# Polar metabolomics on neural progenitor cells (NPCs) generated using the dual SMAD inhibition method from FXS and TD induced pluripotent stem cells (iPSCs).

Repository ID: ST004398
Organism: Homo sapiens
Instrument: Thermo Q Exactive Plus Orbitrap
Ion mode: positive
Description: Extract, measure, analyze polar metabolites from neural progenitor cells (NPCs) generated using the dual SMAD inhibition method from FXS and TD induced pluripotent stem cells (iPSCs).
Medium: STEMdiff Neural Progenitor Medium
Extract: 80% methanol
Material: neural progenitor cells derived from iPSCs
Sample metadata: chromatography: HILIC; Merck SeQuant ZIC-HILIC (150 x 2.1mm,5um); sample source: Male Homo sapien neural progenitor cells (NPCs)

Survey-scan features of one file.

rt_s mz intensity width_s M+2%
255 201.196 2.4e5 46 -
255 83.086 2.1e5 14 -
255 702.288 1.8e5 14 -
255 294.184 1.4e5 13 -
255 100.824 1.3e5 14 -
255 123.011 1.2e5 18 -
255 172.169 1.2e5 174 -
255 278.211 1.1e5 56 -
255 84.056 1.1e5 30 -
255 126.103 1.1e5 16 -
255 75.056 1.0e5 20 -
255 125.038 6.2e4 18 -
257 222.159 6.3e5 7 -
257 222.069 4.2e5 9 -
257 222.151 3.7e5 11 -
257 481.180 3.3e5 18 -
257 222.140 2.9e5 7 -
257 222.075 2.4e5 10 -
257 222.089 2.2e5 17 -
257 223.734 1.8e5 16 -
257 195.088 1.8e5 186 -
257 222.010 1.7e5 17 -
257 222.094 1.6e5 11 -
257 222.224 1.4e5 13 -
257 225.123 1.3e5 23 -
257 154.097 1.3e5 127 -
257 178.035 9.2e4 13 -
257 312.167 8.8e4 170 -
257 83.084 8.4e4 18 -
257 677.296 8.0e4 14 -
257 85.040 7.5e4 76 -
257 76.076 6.3e4 29 -
257 176.143 6.3e4 37 -
258 222.101 4.3e5 18 -
258 246.093 3.3e5 27 -
258 83.085 1.7e5 16 -
258 157.079 1.6e5 14 -
258 220.517 1.5e5 16 -
258 223.732 1.4e5 16 -
258 663.453 1.3e5 24 -
